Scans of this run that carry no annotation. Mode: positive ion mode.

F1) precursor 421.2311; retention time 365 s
146.980;38
221.053;10
321.144;16
321.176;21
336.398;4
421.229;100

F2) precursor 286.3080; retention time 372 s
154.135;44
215.109;100

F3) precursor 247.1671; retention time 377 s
124.085;64
131.085;9
165.104;15
247.163;100

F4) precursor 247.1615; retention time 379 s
124.086;100
148.087;30
154.063;13
232.137;5

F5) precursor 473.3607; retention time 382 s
121.098;10
189.169;13
207.173;14
255.215;14
409.342;29
411.366;13
427.351;92
428.376;17
437.334;25
473.355;100

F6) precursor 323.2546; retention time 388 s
301.129;7
323.251;100

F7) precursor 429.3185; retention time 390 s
229.199;17
311.293;14
429.322;100

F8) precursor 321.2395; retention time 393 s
244.918;100

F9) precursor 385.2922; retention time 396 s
267.228;100
283.125;25

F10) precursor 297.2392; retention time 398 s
103.073;7
221.051;11
275.260;11
297.242;100

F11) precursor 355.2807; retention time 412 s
227.151;6
355.284;100

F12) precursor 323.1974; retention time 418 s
126.094;15
323.193;100

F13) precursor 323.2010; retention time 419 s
242.785;14
254.077;11
323.199;100

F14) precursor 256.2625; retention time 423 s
102.909;4
178.123;15
256.264;100

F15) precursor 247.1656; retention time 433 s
124.088;100
127.076;3
130.917;6
145.102;12
148.086;29
206.142;10
230.145;9
247.163;78

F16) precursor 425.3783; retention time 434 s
107.083;59
119.887;85
177.163;74
189.165;71
191.174;86
199.144;100
205.168;59
227.182;71
231.224;68
407.362;89

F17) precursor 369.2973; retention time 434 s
203.188;11
225.182;3
346.242;15
369.298;100

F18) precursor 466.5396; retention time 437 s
171.118;100

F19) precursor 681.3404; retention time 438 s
100.132;14
226.098;11
325.187;12
351.166;21
353.187;13
369.152;11
681.334;100

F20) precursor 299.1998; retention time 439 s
106.956;19
109.101;13
151.051;16
171.077;21
211.110;15
229.123;100
257.151;14
263.186;14
281.185;33
299.197;79

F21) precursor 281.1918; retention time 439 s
179.082;27
180.092;31
195.131;26
210.135;14
211.145;59
221.146;16
237.248;6
239.139;100
263.237;23

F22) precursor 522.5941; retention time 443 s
270.315;100

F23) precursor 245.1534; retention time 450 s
203.106;22
245.151;100

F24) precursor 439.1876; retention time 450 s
148.988;21
242.024;18
245.011;19
276.902;20
304.009;19
305.032;36
326.080;21
339.080;21
374.091;20
416.171;100

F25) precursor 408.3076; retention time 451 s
81.018;16
124.033;12
206.147;12
220.171;14
221.171;20
222.184;12
236.160;56
250.177;100
266.171;28
362.308;12

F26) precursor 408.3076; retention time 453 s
81.018;27
94.027;22
150.088;17
164.096;16
206.147;14
221.172;20
236.161;51
250.180;100
266.169;19
408.303;11

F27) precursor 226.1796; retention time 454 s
100.083;20
107.084;35
114.094;15
131.080;44
143.959;21
149.128;18
173.128;100
184.023;17
209.150;19
226.178;86

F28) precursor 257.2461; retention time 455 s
71.087;14
81.047;10
85.100;9
103.079;11
107.086;23
145.128;16
187.165;7
215.199;10
237.225;12
257.242;100

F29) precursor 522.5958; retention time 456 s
455.074;11
517.969;2
521.019;3
522.591;100

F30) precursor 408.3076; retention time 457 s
81.019;36
150.086;5
164.107;18
178.120;7
192.135;8
209.148;9
236.162;61
250.176;100
266.171;36
362.295;19

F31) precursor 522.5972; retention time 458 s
522.598;100
522.672;14
522.736;7
522.954;2

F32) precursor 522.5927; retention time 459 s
522.182;11
522.598;100
522.668;12
522.918;3

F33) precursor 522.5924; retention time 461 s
521.186;8
522.592;100
522.653;7

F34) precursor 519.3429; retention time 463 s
203.074;18
267.368;5
519.340;100

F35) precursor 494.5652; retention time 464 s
232.895;14
342.691;13
342.724;3
492.576;5
494.561;100

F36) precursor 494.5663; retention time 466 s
270.338;16
494.566;100

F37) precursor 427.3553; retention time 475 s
109.109;8
163.148;9
191.177;12
199.107;9
201.163;9
215.173;7
247.222;8
273.226;18
359.912;7
427.355;100

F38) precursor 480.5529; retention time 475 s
480.043;17
480.552;100
480.854;7

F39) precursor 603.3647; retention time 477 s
216.142;18
227.106;12
240.115;13
273.162;12
283.169;100

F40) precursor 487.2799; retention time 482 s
353.172;100
357.055;3
371.181;23
428.181;18

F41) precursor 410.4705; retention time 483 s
186.217;7
192.181;9
213.165;11
229.238;8
410.468;100

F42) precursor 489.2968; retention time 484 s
292.181;7
307.164;32
353.168;100
354.173;5
355.191;7
356.241;7
482.765;6
489.293;91

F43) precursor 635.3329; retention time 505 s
291.129;9
295.989;11
306.147;16
306.203;2
307.163;39
308.168;7
351.148;16
602.308;2
635.334;100

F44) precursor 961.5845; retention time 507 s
250.773;6
681.358;14
681.400;12
955.851;8
959.758;4
961.596;100

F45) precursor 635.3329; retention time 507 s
177.054;24
307.168;18
591.357;8
635.324;100

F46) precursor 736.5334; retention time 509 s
213.924;100

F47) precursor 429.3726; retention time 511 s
71.088;15
125.132;12
145.100;12
149.129;8
201.127;8
201.158;8
213.163;8
390.273;9
391.397;10
429.367;100

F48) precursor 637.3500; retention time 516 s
307.168;18
325.212;15
353.164;27
371.175;2
514.439;6
535.040;8
627.689;6
637.353;100

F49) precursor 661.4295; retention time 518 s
217.129;11
285.180;25
286.181;19
343.206;29
344.196;62
495.565;11
573.402;19
643.466;15
661.433;100

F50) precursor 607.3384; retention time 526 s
531.248;26
589.329;75
607.339;100

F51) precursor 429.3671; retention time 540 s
159.115;5
165.093;60
177.088;18
191.116;8
193.133;5
205.120;11
219.134;17
233.165;5
340.872;5
429.370;100

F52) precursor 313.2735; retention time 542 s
176.138;73
199.172;100
271.159;73

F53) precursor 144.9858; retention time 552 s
74.920;3
103.956;19
113.005;3
121.966;100
131.964;14
131.993;4

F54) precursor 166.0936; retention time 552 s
80.949;4
124.088;100
125.074;20
125.929;3
126.068;4
127.943;2
161.025;4

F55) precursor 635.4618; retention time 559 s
601.752;100

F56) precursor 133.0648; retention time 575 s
100.510;22
130.826;5
133.065;100

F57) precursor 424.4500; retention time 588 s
256.268;7
424.447;100

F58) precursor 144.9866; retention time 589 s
103.954;9
121.966;100
131.863;3
131.961;18
144.983;56

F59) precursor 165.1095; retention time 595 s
107.065;6
124.089;8
148.085;30
163.214;9
165.112;100

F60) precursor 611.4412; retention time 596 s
181.907;3
201.052;6
241.080;3
295.201;12
323.177;2
338.182;26
339.183;7
339.214;3
340.196;3
611.441;100

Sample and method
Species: Rosmarinus officinalis
Mass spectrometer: Maxis II qTOF
Setting: plant zone 7
Material: stem
Method: Maxis II qTOF
Project: Rosmarinus officinalis - Rosemary plant - 3D molecular cartography
